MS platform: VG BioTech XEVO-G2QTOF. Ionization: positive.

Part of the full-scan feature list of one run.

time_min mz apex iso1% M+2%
3.21 199.988 1.8e2 - -
3.21 167.105 1.2e2 - -
3.22 474.185 2.5e2 - -
3.22 147.046 1.6e2 - -
3.22 113.964 1.4e2 - -
3.22 147.932 1.1e2 - -
3.23 154.990 2.6e2 - -
3.23 143.040 2.0e2 - -
3.23 184.983 1.2e2 - -
3.23 353.090 1.9e2 - -
3.23 422.133 1.3e2 - -
3.24 207.136 3.6e2 - -
3.24 200.132 2.4e2 - -
3.24 171.144 1.1e2 - -
3.25 112.018 1.5e2 - -
3.26 186.957 3.9e2 - -
3.26 441.103 2.8e2 - -
3.26 295.103 1.8e2 - -
3.26 456.070 1.4e2 - -
3.26 225.148 1.2e2 - -
3.26 202.953 1.6e2 - -
3.26 517.136 1.3e2 - -
3.26 167.104 1.3e2 - -
3.26 149.930 1.1e2 - -
3.29 448.216 1.4e2 - -
3.29 148.063 1.1e2 - -
3.30 405.169 2.8e2 - -
3.30 127.077 1.8e2 - -
3.30 169.977 3.6e2 - -
3.30 325.141 2.6e2 - -
3.30 199.984 2.0e2 - -
3.30 325.132 1.6e2 - -
3.31 182.984 2.6e2 - -
3.31 147.044 2.3e2 - -
3.31 461.134 1.9e2 - -
3.31 153.090 1.7e2 - -
3.31 409.190 1.6e2 - -
3.32 127.073 2.1e2 - -
3.32 182.083 2.0e2 - -
3.32 596.177 1.8e2 - -
3.32 710.203 1.5e2 - -
3.32 371.231 1.5e2 - -
3.32 227.128 1.3e2 - -
3.33 111.020 3.6e2 - -
3.33 517.139 1.7e2 - -
3.33 746.185 1.6e2 - -
3.33 479.657 1.2e2 - -
3.33 141.959 1.5e2 - -
3.33 202.951 1.5e2 - -
3.33 89.507 1.2e2 - -
3.34 469.145 2.3e2 - -
3.34 225.076 2.3e2 - -
3.34 196.071 2.0e2 - -
3.34 130.005 1.7e2 - -
3.35 707.194 2.0e2 - -
3.35 408.638 1.5e2 55 -
3.35 425.090 1.3e2 - -
3.35 188.955 1.1e2 - -
3.35 130.960 2.1e2 - -
3.36 709.203 3.5e2 - -
3.36 167.108 1.6e2 - -
3.36 171.100 1.5e2 - -
3.36 307.094 1.2e2 - -
3.37 175.146 1.6e2 - -
3.37 191.143 1.2e2 - -
3.37 190.957 1.2e2 - -
3.37 308.093 1.6e2 - -
3.38 145.029 2.9e2 - -
3.38 1117.212 2.9e2 - -
3.38 559.093 2.6e2 - -
3.38 707.172 2.1e2 - -
3.38 153.128 1.4e2 - -
3.39 139.037 3.6e2 - -
3.39 175.061 3.5e2 - -
3.39 707.187 2.7e2 - -
3.39 551.634 2.7e2 - -
3.39 288.016 2.4e2 - -
3.39 307.089 2.3e2 - -
3.39 129.055 1.9e2 - -
3.39 111.044 1.9e2 - -
3.39 217.540 1.7e2 - -
3.39 270.003 1.5e2 - -
3.43 375.070 2.2e2 - -
3.44 478.148 2.4e2 - -
3.44 379.067 1.3e2 - -
3.45 175.077 3.1e2 - -
3.46 95.088 1.3e2 - -
3.46 394.052 1.1e2 - -
3.46 113.961 1.1e2 - -
3.47 95.083 3.4e2 - -
3.47 451.160 2.8e2 - -
3.47 709.192 2.0e2 - -
3.47 432.279 2.0e2 - -
3.47 325.071 1.8e2 - -
3.47 235.097 1.6e2 - -
3.47 141.957 1.6e2 - -
3.47 441.118 1.5e2 - -
3.47 190.127 1.2e2 - -
3.48 226.146 3.6e2 - -
3.48 123.079 3.3e2 - -
3.48 165.128 3.1e2 - -
3.48 147.116 2.6e2 - -
3.48 440.115 2.6e2 - -
3.48 515.104 1.1e2 - -
3.48 421.154 3.6e2 - -
3.48 113.060 2.2e2 - -
3.48 123.082 1.9e2 - -
3.48 409.182 1.4e2 - -
3.48 165.091 1.2e2 - -
3.49 421.145 2.3e2 - -
3.49 182.985 2.2e2 - -
3.49 119.084 1.4e2 - -
3.51 215.074 2.8e2 - -
3.51 154.991 2.0e2 - -
3.51 151.111 1.1e2 - -
3.52 571.184 3.7e2 43 -
3.52 197.112 1.7e2 - -
3.53 197.118 3.4e2 - -
3.56 128.951 3.1e2 - -
3.56 186.953 2.7e2 - -
3.57 400.222 2.2e2 - -
3.57 173.132 1.2e2 - -
3.58 127.038 1.1e2 - -
3.58 534.202 1.1e2 - -
3.58 169.975 2.8e2 - -
3.58 175.147 1.5e2 - -
3.59 355.108 2.0e2 - -
3.59 202.947 1.6e2 - -
3.59 542.682 1.3e2 - -
3.59 102.012 1.3e2 - -
3.59 147.930 1.3e2 - -
3.60 345.136 1.8e2 - -
3.60 207.064 1.3e2 - -
3.60 113.964 1.2e2 - -
3.60 112.017 2.2e2 - -
3.60 199.990 1.2e2 - -
3.60 130.008 2.8e2 - -
3.61 130.967 3.0e2 - -
3.61 111.016 2.1e2 - -
3.61 308.088 1.4e2 - -
3.61 353.087 1.2e2 - -
3.61 803.197 1.2e2 - -
3.61 202.950 1.6e2 - -
3.61 449.104 1.5e2 - -
3.62 497.228 1.3e2 - -
3.62 563.688 1.2e2 - -
3.62 182.984 3.3e2 - -
3.63 571.681 1.7e2 - -
3.63 476.298 1.6e2 - -
3.65 110.016 2.0e2 - -
3.65 534.671 2.8e2 - -
3.65 485.600 1.9e2 - -
3.65 563.185 1.8e2 - -
3.66 493.587 3.7e2 44 -
3.66 449.110 2.1e2 - -
3.66 535.186 1.9e2 - -
3.66 571.174 1.3e2 - -
3.66 494.586 2.7e2 - -
3.66 233.090 2.0e2 - -
3.66 236.186 1.7e2 - -
3.66 834.272 1.3e2 - -
3.67 171.991 2.6e2 - -
3.67 210.145 1.6e2 - -
3.67 153.126 1.5e2 - -
3.67 355.095 2.9e2 - -
3.67 571.181 1.3e2 - -
3.67 636.236 1.2e2 - -
3.68 935.258 3.4e2 - -
3.68 986.152 1.3e2 - -
3.68 148.059 1.3e2 - -
3.68 102.013 1.1e2 - -
3.68 373.057 1.1e2 - -
3.69 534.678 3.0e2 - -
3.69 444.598 1.2e2 - -
3.72 130.050 1.6e2 - -
3.72 89.505 1.5e2 - -
3.72 202.950 1.4e2 - -
3.73 169.977 3.1e2 - -
3.73 149.930 1.4e2 - -
3.73 528.121 1.5e2 - -
3.74 919.219 2.5e2 - -
3.75 526.606 3.1e2 - -
3.75 391.081 1.9e2 - -
3.75 936.226 1.7e2 - -
3.75 154.988 1.6e2 - -
3.75 144.085 1.4e2 - -
3.76 527.615 3.5e2 - -
3.76 920.237 1.4e2 - -
3.76 465.110 2.0e2 - -
3.76 527.626 1.6e2 - -
3.76 613.171 1.5e2 - -
3.77 448.103 2.9e2 - -
3.77 395.654 1.1e2 - -
3.78 295.102 2.8e2 - -
3.78 379.063 1.4e2 - -
3.80 165.055 2.7e2 - -
3.80 919.240 2.2e2 - -
3.81 482.016 1.7e2 - -
3.81 110.017 1.6e2 - -
3.82 534.678 1.6e2 - -
